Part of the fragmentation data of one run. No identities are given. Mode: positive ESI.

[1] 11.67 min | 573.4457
227.1989 | 999; 283.2592 | 130;
337.1049 | 111; 228.2076 | 88;
365.1372 | 88; 284.2648 | 78;
573.4412 | 66; 291.2000 | 61;
261.1473 | 60; 109.1025 | 42;
443.3513 | 38; 263.1199 | 35;
263.1618 | 30; 175.1138 | 28;
309.2758 | 28; 256.2346 | 27;
262.1456 | 26; 231.9862 | 26;
317.2047 | 25; 571.4205 | 25;
233.0323 | 25; 285.1780 | 24

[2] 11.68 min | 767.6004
283.2624 | 999; 767.6014 | 930;
765.6135 | 484; 764.1796 | 181;
455.3081 | 170; 227.1957 | 155;
311.2936 | 138; 115.0774 | 134;
207.1411 | 132; 444.3451 | 129;
746.1740 | 129; 744.8290 | 127;
764.5844 | 126; 764.6215 | 124;
509.3896 | 112; 455.2641 | 108;
764.5298 | 108; 155.1250 | 107;
369.2114 | 103; 221.1526 | 102;
159.1389 | 101; 217.0814 | 100

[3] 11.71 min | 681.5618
365.1333 | 999; 681.5626 | 662;
337.1021 | 411; 366.1391 | 197;
401.2275 | 81; 227.1980 | 65;
338.1068 | 61; 679.5292 | 51;
367.1376 | 43; 361.2445 | 42;
284.2641 | 42; 339.1086 | 40;
679.5645 | 34; 283.2637 | 27;
501.3934 | 23; 679.4771 | 22;
145.1017 | 22; 183.1024 | 20;
285.2697 | 18; 297.1654 | 18;
443.3514 | 17; 233.1524 | 17

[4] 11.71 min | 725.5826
725.5885 | 999; 723.5801 | 305;
283.2598 | 182; 284.2618 | 99;
411.2903 | 91; 469.2862 | 85;
411.3619 | 82; 177.1602 | 78;
387.2455 | 74; 723.5123 | 70;
441.3104 | 64; 385.2271 | 63;
397.3770 | 59; 103.0752 | 53;
377.2358 | 49; 649.4348 | 47;
119.0823 | 47; 383.3659 | 44;
291.2188 | 44; 115.0730 | 43;
220.1094 | 43; 183.0612 | 42

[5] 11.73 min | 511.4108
227.1390 | 999; 511.4154 | 352;
228.1475 | 83; 122.1060 | 54;
97.0625 | 51; 350.9817 | 48;
251.0329 | 48; 227.1992 | 43;
261.1043 | 42; 159.1138 | 42;
365.1282 | 40; 147.1209 | 39;
475.1776 | 39; 233.0886 | 34;
508.2348 | 34; 130.1118 | 30;
196.1248 | 29; 91.0660 | 29;
389.1697 | 29; 162.1359 | 29;
355.3299 | 26; 509.2336 | 25

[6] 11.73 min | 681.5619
365.1349 | 999; 681.5642 | 689;
337.1042 | 479; 366.1375 | 291;
401.2284 | 130; 338.1079 | 91;
679.5463 | 72; 367.1440 | 51;
227.2024 | 45; 361.2333 | 39;
153.0858 | 34; 678.5663 | 29;
151.1131 | 29; 339.1083 | 28;
297.1625 | 27; 379.2504 | 26;
284.2659 | 26; 209.1135 | 26;
280.2646 | 26; 243.0961 | 25;
343.2213 | 24; 283.2643 | 24

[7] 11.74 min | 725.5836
725.5867 | 999; 723.5728 | 311;
283.2631 | 262; 227.2013 | 183;
411.3599 | 114; 151.1148 | 101;
383.3608 | 82; 469.2932 | 80;
443.2769 | 71; 722.5469 | 70;
229.1124 | 65; 200.9528 | 64;
397.3999 | 64; 293.1901 | 63;
248.1922 | 61; 722.5789 | 61;
137.1301 | 61; 158.9645 | 61;
525.8563 | 61; 99.0787 | 60;
443.3151 | 59; 371.2103 | 57

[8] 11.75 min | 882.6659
882.6649 | 999; 567.4401 | 324;
879.6772 | 228; 880.6672 | 154;
365.1379 | 148; 337.0958 | 112;
568.4434 | 102; 597.4138 | 98;
599.4382 | 96; 360.7516 | 89;
433.2845 | 85; 89.0628 | 82;
554.3902 | 81; 234.1622 | 79;
123.1271 | 78; 311.3045 | 75;
438.2742 | 71; 473.3991 | 71;
285.1840 | 70; 396.2605 | 70;
121.0996 | 69; 437.2861 | 65

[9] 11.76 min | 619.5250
619.5223 | 999; 227.1981 | 232;
311.2932 | 80; 617.4986 | 53;
228.2053 | 29; 310.2866 | 29;
209.1149 | 28; 159.1170 | 27;
135.0781 | 24; 183.1011 | 24;
378.1198 | 23; 303.1868 | 23;
148.1040 | 23; 219.1396 | 22;
484.3687 | 22; 312.2941 | 21;
617.4326 | 21; 617.5646 | 21;
251.2287 | 21; 122.1066 | 20;
202.1675 | 19; 210.1174 | 19

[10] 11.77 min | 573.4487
227.2007 | 999; 573.4460 | 453;
233.1152 | 222; 291.1932 | 208;
283.2555 | 133; 263.1605 | 101;
337.1022 | 98; 95.0872 | 80;
262.1471 | 66; 365.1307 | 63;
289.1354 | 57; 219.1415 | 54;
229.1892 | 51; 255.2333 | 44;
127.0761 | 42; 89.0578 | 42;
261.1700 | 42; 124.0877 | 39;
135.0567 | 39; 212.0081 | 39;
292.2001 | 38; 571.3435 | 38

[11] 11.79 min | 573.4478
227.1992 | 999; 573.4492 | 260;
291.1941 | 131; 337.0993 | 118;
233.1097 | 86; 283.2649 | 84;
365.1357 | 83; 228.2033 | 63;
443.3650 | 56; 571.4250 | 49;
133.1039 | 45; 264.1604 | 41;
261.1756 | 38; 255.2265 | 34;
139.1087 | 34; 263.1522 | 32;
83.0851 | 32; 137.1307 | 31;
264.1863 | 30; 119.0965 | 29;
127.1195 | 29; 336.0475 | 28

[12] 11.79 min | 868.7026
255.2305 | 999; 866.6786 | 604;
256.2372 | 399; 865.6848 | 378;
868.7094 | 330; 583.4315 | 194;
411.3634 | 157; 864.6568 | 148;
710.6595 | 124; 185.1304 | 118;
580.3976 | 113; 85.1029 | 108;
489.4344 | 106; 711.5112 | 105;
127.0436 | 104; 283.2657 | 102;
548.3922 | 101; 268.1585 | 98;
295.2256 | 98; 582.4258 | 95;
93.0745 | 94; 459.3724 | 92

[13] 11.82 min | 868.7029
255.2310 | 999; 868.6992 | 521;
866.6751 | 440; 865.6840 | 248;
581.4173 | 174; 283.2596 | 154;
584.4153 | 148; 865.6334 | 130;
183.2066 | 111; 393.3482 | 110;
864.6567 | 107; 650.9140 | 101;
133.0871 | 99; 669.4888 | 96;
127.1539 | 95; 265.1631 | 94;
193.0852 | 93; 269.2540 | 90;
415.3150 | 90; 745.1627 | 90;
221.1567 | 85; 179.1056 | 84

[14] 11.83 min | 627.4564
625.4999 | 999; 471.3817 | 364;
472.3780 | 209; 317.1744 | 118;
319.1835 | 106; 372.2498 | 100;
625.4405 | 95; 195.1035 | 91;
513.3773 | 87; 177.0842 | 81;
283.2328 | 81; 317.2186 | 76;
283.1549 | 71; 343.2292 | 68;
397.2998 | 68; 165.0916 | 67;
215.1377 | 67; 206.0822 | 63;
289.1660 | 61; 167.1093 | 61;
473.3904 | 58; 283.2614 | 57

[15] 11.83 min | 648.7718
337.1025 | 999; 338.1043 | 113;
233.1706 | 58; 648.7730 | 54;
563.3748 | 49; 389.2468 | 41;
117.0903 | 38; 438.2848 | 31;
367.2236 | 30; 380.2471 | 30;
505.3311 | 28; 313.1936 | 28;
273.1968 | 26; 447.2920 | 25;
646.4836 | 25; 496.3231 | 24;
255.1563 | 23; 467.3068 | 23;
621.4198 | 22; 175.1325 | 20;
438.7840 | 18; 331.2071 | 18

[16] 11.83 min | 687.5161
403.2445 | 999; 685.5557 | 450;
685.5031 | 346; 684.5510 | 277;
401.2289 | 205; 345.2047 | 194;
404.2501 | 151; 683.5447 | 135;
163.0572 | 119; 309.2783 | 108;
131.0755 | 107; 207.1207 | 99;
402.2445 | 99; 527.4377 | 99;
195.0930 | 98; 385.2266 | 97;
148.1148 | 96; 361.2366 | 93;
287.0564 | 92; 109.0979 | 85;
317.1747 | 85; 347.3134 | 85

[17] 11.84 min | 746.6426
309.2769 | 999; 337.1048 | 373;
310.2843 | 369; 744.8383 | 252;
744.6395 | 118; 743.5870 | 117;
744.5939 | 90; 553.3658 | 73;
350.2023 | 62; 107.0867 | 60;
365.1256 | 60; 179.1874 | 56;
424.3638 | 56; 215.1772 | 52;
348.1868 | 51; 604.4810 | 50;
351.2159 | 49; 282.2538 | 49;
296.1541 | 49; 503.3248 | 49;
611.9474 | 49; 162.0935 | 48

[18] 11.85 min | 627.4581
625.4978 | 999; 471.3763 | 724;
283.2623 | 370; 472.3837 | 193;
624.5266 | 153; 307.2554 | 148;
151.1131 | 119; 317.2097 | 118;
317.1700 | 116; 513.3759 | 115;
311.1446 | 114; 159.1183 | 113;
325.2687 | 106; 126.1028 | 105;
214.1124 | 103; 105.0714 | 97;
163.1295 | 91; 346.2035 | 87;
253.2604 | 85; 201.1466 | 83;
347.2101 | 82; 423.3581 | 82

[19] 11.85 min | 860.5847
792.5939 | 999; 793.5939 | 358;
157.1241 | 109; 233.1699 | 90;
794.6046 | 84; 117.0915 | 77;
273.1824 | 77; 795.5444 | 75;
496.3363 | 74; 858.6832 | 70;
583.3867 | 68; 249.1814 | 62;
662.6015 | 61; 269.2291 | 59;
389.2485 | 58; 505.3437 | 58;
795.6044 | 57; 621.4053 | 55;
343.2159 | 55; 547.4108 | 52;
337.2702 | 51; 853.5740 | 51

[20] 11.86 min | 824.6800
255.2309 | 999; 824.6859 | 207;
822.6472 | 149; 256.2334 | 134;
177.1118 | 97; 429.2671 | 92;
377.3250 | 80; 227.1593 | 71;
291.1632 | 71; 201.1753 | 66;
312.1203 | 66; 277.1891 | 63;
203.1754 | 57; 267.2116 | 57;
165.0901 | 55; 234.0165 | 55;
821.6476 | 55; 231.2084 | 55;
300.2596 | 54; 155.1017 | 54;
259.2040 | 54; 307.1097 | 53

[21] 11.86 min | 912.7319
255.2317 | 999; 912.7240 | 448;
256.2371 | 261; 366.1418 | 162;
909.7408 | 145; 365.1287 | 135;
909.7031 | 132; 337.0996 | 118;
177.1127 | 117; 704.6105 | 115;
910.6609 | 114; 183.2120 | 109;
499.3902 | 107; 909.6400 | 106;
571.4506 | 100; 133.0891 | 97;
103.0798 | 86; 151.1123 | 82;
793.6093 | 81; 124.0944 | 80;
143.1091 | 80; 115.0776 | 78

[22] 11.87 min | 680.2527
365.1349 | 999; 337.1027 | 407;
283.2614 | 200; 366.1387 | 198;
338.1105 | 79; 284.2638 | 66;
367.1390 | 62; 677.5166 | 28;
227.1985 | 24; 262.2589 | 23;
339.1118 | 20; 280.2613 | 17;
676.5180 | 17; 151.1108 | 17;
133.0975 | 16; 207.1394 | 15;
397.2584 | 15; 664.6227 | 14;
678.5755 | 13; 97.1032 | 12;
365.2159 | 12; 207.0976 | 12

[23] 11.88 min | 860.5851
792.5965 | 999; 793.6036 | 605;
814.5805 | 132; 794.6027 | 129;
795.5541 | 122; 737.4944 | 117;
853.5847 | 111; 858.6417 | 107;
227.1689 | 103; 447.2881 | 100;
860.5776 | 97; 505.3368 | 89;
214.1446 | 87; 425.3752 | 84;
526.3457 | 84; 117.0884 | 83;
337.1094 | 78; 525.3356 | 74;
796.5609 | 71; 612.9117 | 69;
199.1416 | 68; 546.4323 | 67

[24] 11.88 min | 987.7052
987.7051 | 999; 175.1321 | 479;
985.7124 | 425; 244.1673 | 336;
984.7227 | 293; 793.6057 | 282;
985.2469 | 260; 273.1891 | 202;
157.1220 | 193; 215.1443 | 191;
217.1929 | 188; 309.2340 | 181;
792.5899 | 179; 440.3274 | 163;
483.3535 | 158; 235.1718 | 152;
116.0819 | 149; 389.2523 | 146;
302.2114 | 142; 233.1723 | 141;
326.2545 | 141; 737.4802 | 141

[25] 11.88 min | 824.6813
255.2290 | 999; 824.6776 | 282;
337.0995 | 152; 822.6846 | 97;
133.0861 | 93; 803.5454 | 92;
821.6544 | 77; 297.2780 | 75;
526.4216 | 75; 821.6058 | 72;
437.2945 | 72; 438.2859 | 69;
256.2289 | 68; 311.2281 | 62;
745.8602 | 61; 511.4172 | 60;
822.6264 | 60; 165.0686 | 55;
237.1324 | 54; 342.3194 | 54;
309.2513 | 53; 283.2606 | 51

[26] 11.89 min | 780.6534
255.2307 | 999; 283.2628 | 262;
780.6527 | 220; 778.5662 | 219;
256.2363 | 218; 177.1139 | 184;
461.2774 | 180; 151.1099 | 171;
777.5782 | 155; 778.6132 | 136;
778.6517 | 125; 284.2625 | 124;
300.3369 | 117; 351.2086 | 110;
575.4789 | 107; 445.2932 | 101;
467.2787 | 97; 465.3524 | 94;
253.1937 | 92; 469.2915 | 92;
776.5888 | 92; 497.2998 | 89

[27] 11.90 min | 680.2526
365.1326 | 999; 337.1024 | 447;
366.1368 | 234; 283.2620 | 183;
338.1063 | 144; 284.2643 | 60;
367.1379 | 37; 664.6269 | 30;
678.5642 | 30; 227.1983 | 21;
397.2707 | 21; 207.1417 | 18;
678.6046 | 17; 339.1081 | 16;
365.2144 | 15; 371.2492 | 14;
262.2503 | 13; 393.2686 | 13;
676.5143 | 12; 145.1005 | 12;
677.5305 | 12; 363.2463 | 12

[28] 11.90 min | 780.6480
255.2318 | 999; 297.2749 | 201;
185.1355 | 135; 777.6158 | 108;
283.2704 | 94; 777.5512 | 93;
778.6062 | 87; 481.3687 | 87;
497.3672 | 81; 778.6754 | 73;
177.1120 | 69; 411.3701 | 68;
149.1306 | 67; 221.1333 | 67;
311.2911 | 63; 459.2717 | 62;
289.1468 | 59; 293.1729 | 58;
503.3917 | 57; 512.3565 | 57;
134.0897 | 55; 217.1180 | 54

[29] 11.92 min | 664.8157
447.2926 | 999; 117.0914 | 905;
621.4148 | 726; 273.1930 | 697;
267.1590 | 680; 503.3198 | 666;
563.3754 | 663; 291.2109 | 652;
365.1426 | 615; 505.3285 | 602;
389.2435 | 572; 363.2569 | 563;
233.1747 | 531; 312.2977 | 528;
448.2868 | 490; 157.1232 | 474;
209.1191 | 470; 244.1598 | 467;
564.3777 | 442; 325.1992 | 422;
115.0763 | 408; 255.1615 | 378

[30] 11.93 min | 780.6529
255.2299 | 999; 780.6479 | 271;
256.2331 | 164; 778.6332 | 121;
283.2603 | 118; 284.2639 | 104;
297.2769 | 83; 298.2779 | 82;
333.2941 | 78; 339.3227 | 65;
257.2448 | 62; 497.3624 | 62;
777.6140 | 58; 193.1596 | 57;
133.0863 | 57; 147.1135 | 56;
387.3045 | 55; 337.0987 | 53;
495.3045 | 52; 778.5506 | 52;
643.5272 | 50; 525.3497 | 49

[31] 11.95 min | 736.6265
255.2316 | 999; 283.2627 | 418;
297.2748 | 161; 256.2364 | 145;
602.5136 | 139; 193.1224 | 130;
233.1737 | 118; 380.2558 | 109;
239.1532 | 108; 242.1509 | 92;
677.6354 | 91; 323.2993 | 89;
146.1195 | 87; 451.2893 | 87;
733.5627 | 87; 453.3006 | 85;
279.1474 | 82; 136.1182 | 82;
405.3688 | 80; 187.0953 | 79;
131.0896 | 73; 377.2429 | 73

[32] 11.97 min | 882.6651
882.6655 | 999; 880.6329 | 323;
599.4293 | 181; 879.6570 | 170;
107.0839 | 132; 747.5845 | 112;
121.1019 | 110; 365.1407 | 110;
880.7622 | 106; 149.0599 | 105;
413.3448 | 92; 166.1011 | 91;
528.4645 | 91; 512.4024 | 89;
438.3016 | 88; 397.2940 | 87;
401.2713 | 85; 645.5208 | 84;
380.2456 | 80; 667.1088 | 79;
143.0812 | 77; 815.7148 | 77

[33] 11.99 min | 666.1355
663.5545 | 999; 664.5555 | 568;
233.1713 | 233; 447.2946 | 210;
621.4159 | 166; 117.0920 | 144;
563.3770 | 131; 505.3314 | 128;
389.2520 | 125; 186.1231 | 121;
175.1317 | 116; 215.1457 | 114;
506.3357 | 111; 157.1215 | 90;
325.1970 | 88; 291.2140 | 82;
365.1327 | 73; 244.1654 | 68;
409.7671 | 62; 622.4207 | 58;
302.2030 | 55; 438.2854 | 53

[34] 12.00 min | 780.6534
255.2301 | 999; 780.6444 | 169;
283.2597 | 92; 256.2359 | 63;
777.5885 | 57; 778.5931 | 55;
497.3355 | 44; 177.1085 | 42;
368.1943 | 39; 230.9894 | 37;
297.2831 | 37; 315.1877 | 37;
127.1496 | 35; 375.2080 | 34;
325.2838 | 33; 149.0977 | 33;
605.4505 | 32; 133.0824 | 29;
644.4648 | 29; 179.1152 | 29;
117.0949 | 28; 766.7504 | 28

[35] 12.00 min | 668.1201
664.5558 | 999; 668.1249 | 853;
665.5595 | 839; 447.2892 | 680;
365.1347 | 433; 621.4192 | 406;
389.2484 | 405; 505.3404 | 385;
117.0890 | 373; 666.5756 | 348;
563.3744 | 345; 175.1327 | 322;
233.1742 | 319; 564.3917 | 309;
325.1989 | 292; 281.1379 | 287;
380.2421 | 229; 448.2937 | 223;
244.1628 | 219; 467.3051 | 214;
438.2836 | 213; 186.1239 | 210

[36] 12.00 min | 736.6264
255.2297 | 999; 297.2772 | 203;
283.2597 | 117; 207.1415 | 106;
453.3008 | 105; 733.5716 | 91;
736.6319 | 91; 451.2862 | 89;
256.2326 | 73; 353.2448 | 67;
139.0517 | 60; 341.2905 | 55;
257.2465 | 53; 111.1172 | 51;
235.1390 | 50; 147.1094 | 49;
734.6046 | 49; 123.0804 | 47;
119.0856 | 45; 232.1785 | 45;
391.2784 | 44; 150.1355 | 44

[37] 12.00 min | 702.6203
309.2780 | 999; 365.1343 | 460;
310.2774 | 198; 226.9498 | 155;
311.2982 | 132; 699.5696 | 129;
391.2433 | 112; 699.5156 | 91;
239.1501 | 88; 700.5674 | 74;
158.9646 | 72; 283.2654 | 67;
317.1711 | 63; 415.2892 | 60;
419.2249 | 52; 133.1011 | 52;
389.2517 | 52; 165.1547 | 51;
291.1550 | 51; 309.3574 | 51;
267.2087 | 51; 446.1872 | 49

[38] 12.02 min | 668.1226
668.1243 | 999; 665.5585 | 916;
664.5569 | 654; 447.2880 | 524;
563.3750 | 503; 389.2520 | 485;
505.3369 | 468; 233.1771 | 378;
621.4133 | 358; 666.5360 | 285;
186.1239 | 263; 157.1217 | 259;
117.0916 | 257; 409.2676 | 245;
365.1304 | 244; 496.3303 | 231;
554.8713 | 229; 438.2823 | 226;
666.5740 | 225; 438.7879 | 214;
244.1639 | 198; 215.1408 | 197

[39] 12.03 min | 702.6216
309.2780 | 999; 163.0743 | 188;
310.2804 | 184; 311.2880 | 175;
365.1339 | 167; 699.5627 | 166;
699.5123 | 95; 147.1147 | 93;
387.2552 | 84; 343.2307 | 83;
700.5504 | 79; 187.1531 | 63;
632.5640 | 59; 409.2638 | 59;
415.2731 | 51; 137.1262 | 51;
202.1280 | 51; 151.1604 | 50;
173.1111 | 49; 701.0449 | 48;
197.1293 | 47; 285.1786 | 47

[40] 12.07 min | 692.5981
255.2286 | 999; 283.2603 | 529;
667.7805 | 472; 297.2808 | 325;
689.5532 | 175; 689.5100 | 157;
667.4508 | 152; 203.1473 | 142;
692.5897 | 140; 383.2172 | 134;
668.1123 | 133; 85.0640 | 127;
690.5558 | 118; 297.2473 | 116;
281.2447 | 114; 284.2899 | 97;
304.2611 | 97; 133.0763 | 96;
233.1522 | 96; 233.2262 | 92;
294.1695 | 91; 187.1503 | 90

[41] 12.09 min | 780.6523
255.2291 | 999; 780.6447 | 159;
256.2359 | 138; 177.1086 | 96;
777.6050 | 90; 497.3579 | 79;
151.1120 | 69; 778.6064 | 66;
283.2625 | 61; 644.4764 | 55;
283.1796 | 54; 459.2765 | 52;
496.3621 | 50; 324.3011 | 47;
133.0866 | 43; 141.1639 | 43;
241.2127 | 40; 592.4823 | 40;
180.1091 | 38; 159.1145 | 35;
245.1156 | 35; 95.0854 | 34

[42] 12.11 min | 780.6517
255.2307 | 999; 256.2355 | 199;
780.6520 | 160; 283.2699 | 56;
226.9485 | 52; 777.5746 | 45;
777.6350 | 45; 119.0843 | 44;
243.2152 | 42; 253.2104 | 40;
297.2737 | 40; 299.2630 | 39;
315.2832 | 36; 776.6072 | 35;
259.2284 | 34; 177.1202 | 34;
366.1468 | 31; 357.2717 | 30;
447.3079 | 30; 778.5906 | 30;
410.2613 | 29; 526.3525 | 29

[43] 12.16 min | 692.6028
255.2321 | 999; 283.2639 | 530;
667.7858 | 359; 256.2402 | 231;
284.2650 | 186; 297.2775 | 185;
309.2711 | 128; 233.1684 | 115;
668.4559 | 115; 689.5423 | 112;
690.5520 | 100; 690.6218 | 96;
411.2532 | 94; 667.4429 | 90;
327.2285 | 81; 207.1420 | 79;
298.2833 | 77; 404.2302 | 77;
383.2158 | 76; 447.2990 | 76;
149.1346 | 75; 183.1150 | 74

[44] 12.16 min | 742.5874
742.5872 | 999; 739.6045 | 571;
740.6069 | 497; 739.5471 | 261;
456.3148 | 244; 257.2325 | 164;
671.4622 | 144; 412.3583 | 140;
226.9489 | 122; 403.2446 | 118;
411.3603 | 117; 317.1712 | 114;
330.2125 | 104; 415.3639 | 104;
612.4869 | 103; 295.2415 | 102;
467.8333 | 101; 459.2777 | 99;
741.0238 | 99; 217.1148 | 98;
349.2007 | 98; 543.3832 | 98

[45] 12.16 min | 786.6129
786.6107 | 999; 783.6291 | 213;
784.6200 | 193; 764.2168 | 176;
256.2367 | 155; 183.2095 | 148;
249.1994 | 147; 337.1105 | 120;
185.1372 | 119; 307.2583 | 118;
783.5616 | 110; 686.5360 | 109;
445.2407 | 107; 577.4048 | 106;
782.6470 | 106; 400.3015 | 105;
413.4096 | 99; 720.6245 | 93;
403.1508 | 92; 333.2762 | 89;
445.1995 | 88; 159.1167 | 87

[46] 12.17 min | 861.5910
792.5903 | 999; 793.5961 | 391;
794.5996 | 193; 859.6633 | 147;
438.2869 | 128; 447.2915 | 128;
115.0759 | 126; 612.9252 | 121;
671.4615 | 113; 680.6127 | 110;
505.3407 | 109; 467.3134 | 106;
550.4194 | 97; 526.8795 | 95;
201.1622 | 95; 516.8551 | 87;
247.8346 | 86; 183.1375 | 82;
859.5862 | 80; 335.2444 | 79;
795.6093 | 76; 681.6185 | 75

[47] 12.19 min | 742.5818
742.5882 | 999; 739.6021 | 401;
398.3863 | 175; 307.1518 | 143;
427.2604 | 142; 411.3707 | 140;
740.5384 | 126; 740.6111 | 110;
738.6064 | 109; 455.3093 | 102;
100.1131 | 100; 350.2679 | 100;
240.2355 | 96; 448.2988 | 89;
505.3251 | 88; 149.1311 | 84;
429.2920 | 84; 414.2962 | 78;
449.3414 | 78; 161.1331 | 73;
323.1747 | 72; 416.0454 | 72

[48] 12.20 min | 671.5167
667.7850 | 999; 668.4586 | 914;
668.1252 | 579; 387.2496 | 424;
671.5184 | 249; 668.7991 | 187;
602.5116 | 173; 309.2740 | 162;
669.5080 | 152; 667.4460 | 121;
389.2483 | 119; 385.2332 | 113;
603.4979 | 109; 281.1410 | 95;
263.1233 | 94; 283.2678 | 82;
388.2584 | 80; 329.2082 | 80;
181.1284 | 76; 187.1487 | 73;
135.0763 | 67; 311.2853 | 67

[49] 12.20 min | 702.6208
309.2776 | 999; 365.1367 | 354;
310.2761 | 198; 699.5529 | 155;
311.2862 | 105; 700.5544 | 97;
415.2871 | 76; 223.2077 | 75;
267.2328 | 72; 399.3169 | 71;
133.0833 | 60; 309.2427 | 60;
95.0829 | 59; 283.2634 | 51;
291.1903 | 51; 409.3739 | 50;
632.4641 | 50; 199.1402 | 50;
387.2097 | 50; 226.9488 | 48;
391.2449 | 48; 99.0491 | 47

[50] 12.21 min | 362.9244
105.0334 | 999; 163.0757 | 173;
105.0873 | 86; 243.0968 | 81;
106.0342 | 70; 164.0725 | 62;
137.0713 | 59; 106.9406 | 50;
261.1425 | 48; 158.9629 | 42

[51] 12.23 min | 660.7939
309.2767 | 999; 175.1328 | 319;
233.1734 | 298; 310.2798 | 217;
311.2866 | 195; 447.2901 | 184;
563.3730 | 172; 117.0900 | 154;
389.2477 | 154; 157.1225 | 152;
115.0742 | 118; 505.3307 | 116;
186.1255 | 104; 621.4232 | 102;
291.2105 | 79; 425.3064 | 76;
658.6137 | 76; 309.2282 | 74;
622.4195 | 74; 137.1053 | 73;
367.2662 | 60; 561.3552 | 59

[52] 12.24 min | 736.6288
255.2314 | 999; 256.2337 | 150;
283.2620 | 93; 297.2800 | 70;
736.6282 | 69; 285.2665 | 28;
299.2614 | 26; 339.3230 | 24;
360.2217 | 24; 133.0831 | 24;
284.2667 | 22; 734.6141 | 22;
216.9198 | 21; 481.3348 | 20;
423.3418 | 20; 733.5458 | 18;
455.3054 | 18; 668.4459 | 18;
255.2955 | 17; 453.2956 | 15;
510.4063 | 15; 365.1278 | 15

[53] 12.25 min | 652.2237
337.1044 | 999; 338.1061 | 261;
339.1094 | 36; 369.2374 | 34;
255.2251 | 21; 117.0930 | 20;
256.2330 | 17; 233.1541 | 16;
283.2630 | 12; 389.2493 | 12;
121.0982 | 12; 115.0749 | 11

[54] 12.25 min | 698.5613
698.5563 | 999; 695.5502 | 435;
309.2771 | 408; 695.5878 | 294;
387.2542 | 195; 696.5316 | 174;
415.2768 | 156; 311.2981 | 143;
337.1133 | 138; 631.4618 | 137;
696.5839 | 136; 503.3152 | 117;
641.4479 | 108; 695.4847 | 108;
117.0955 | 102; 256.2315 | 101;
109.0699 | 99; 328.2047 | 97;
413.2618 | 97; 87.0452 | 96;
194.1965 | 96; 200.1685 | 91

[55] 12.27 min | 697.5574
697.5558 | 999; 695.5781 | 115;
415.2826 | 72; 631.4572 | 56;
256.2297 | 50; 694.6287 | 48;
387.2575 | 44; 438.2908 | 43;
695.5063 | 41; 283.2544 | 41;
303.0963 | 41; 219.0555 | 39;
668.4420 | 37; 233.0765 | 36;
411.2428 | 34; 695.4699 | 33;
136.1178 | 32; 695.2211 | 32;
385.2289 | 31; 217.1082 | 31;
227.1055 | 30; 409.2654 | 30

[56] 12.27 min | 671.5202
387.2497 | 999; 668.1216 | 892;
668.4554 | 892; 667.7872 | 888;
671.5203 | 674; 388.2605 | 205;
669.1207 | 155; 669.5419 | 152;
309.2753 | 129; 668.7821 | 127;
263.0912 | 107; 629.5146 | 104;
264.1351 | 100; 281.1424 | 98;
602.5129 | 93; 366.1367 | 84;
365.1397 | 80; 251.1413 | 78;
357.2095 | 78; 373.2401 | 77;
115.0766 | 77; 291.1890 | 76

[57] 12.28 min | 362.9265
163.0761 | 999; 105.0332 | 856;
106.0374 | 206; 158.9670 | 80;
90.9775 | 69; 361.2437 | 69;
105.0545 | 59; 164.0842 | 57;
244.1012 | 56; 243.1028 | 51;
165.0799 | 48

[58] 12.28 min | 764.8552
764.8605 | 999; 737.4941 | 686;
175.1322 | 633; 505.3374 | 622;
761.6201 | 565; 761.5725 | 560;
101.0969 | 461; 186.1216 | 458;
389.2518 | 402; 525.3427 | 386;
115.0756 | 339; 621.4102 | 334;
157.1224 | 325; 503.3157 | 319;
233.1738 | 318; 447.2887 | 309;
438.2950 | 307; 762.5669 | 305;
467.3030 | 302; 438.7924 | 300;
309.2815 | 282; 197.1152 | 275

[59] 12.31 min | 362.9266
163.0741 | 999; 105.0347 | 747;
164.0805 | 331; 243.1000 | 327;
90.9764 | 205; 163.1000 | 123;
361.1620 | 119; 106.0376 | 117;
268.3021 | 114; 361.2291 | 101;
163.1198 | 95; 320.1742 | 90;
107.0374 | 85; 135.0500 | 78;
158.9677 | 72; 294.1373 | 72;
321.1437 | 61; 123.0467 | 60;
360.3722 | 58; 227.1353 | 57;
162.9382 | 55

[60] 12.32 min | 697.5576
697.5555 | 999; 695.5724 | 191;
383.2174 | 82; 387.2495 | 71;
415.2755 | 70; 283.2669 | 64;
256.2381 | 53; 207.1349 | 47;
261.1049 | 43; 627.4374 | 42;
628.4493 | 40; 411.2336 | 39;
413.2943 | 39; 123.0001 | 37;
189.1654 | 37; 401.2438 | 33;
127.0764 | 32; 557.7161 | 32;
311.2848 | 31; 181.1159 | 31;
307.2642 | 31; 135.1205 | 31

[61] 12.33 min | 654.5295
337.1032 | 999; 338.1068 | 470;
654.5342 | 135; 369.2384 | 124;
339.1132 | 86; 651.5547 | 59;
309.2825 | 52; 370.2434 | 48;
283.2622 | 43; 343.2162 | 37;
652.5403 | 35; 345.2385 | 24;
341.2066 | 23; 622.4193 | 21;
340.1156 | 20; 315.1514 | 20;
371.2589 | 20; 241.1491 | 19;
137.1305 | 19; 397.2700 | 18;
115.0752 | 17; 391.2606 | 17

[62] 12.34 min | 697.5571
697.5585 | 999; 695.5724 | 123;
255.2336 | 44; 256.2311 | 43;
631.4584 | 41; 417.3284 | 39;
694.5773 | 37; 628.4457 | 34;
416.2849 | 33; 413.2883 | 31;
262.2547 | 31; 219.0608 | 28;
415.2725 | 28; 127.1161 | 28;
187.0054 | 27; 207.1394 | 26;
245.0721 | 25; 135.1197 | 24;
383.2151 | 24; 695.7416 | 24;
221.1538 | 24; 175.1510 | 23

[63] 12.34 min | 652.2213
337.1025 | 999; 338.1064 | 213;
369.2390 | 48; 255.2307 | 37;
339.1133 | 26; 256.2384 | 17;
283.2592 | 13; 135.1141 | 12;
343.1840 | 11

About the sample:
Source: Homo sapiens
Acquired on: maXis
Study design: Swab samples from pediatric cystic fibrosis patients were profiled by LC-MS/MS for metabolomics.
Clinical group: pediatric cystic fibrosis
Method: maXis LC-MS/MS
Data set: Pediatric CF samples
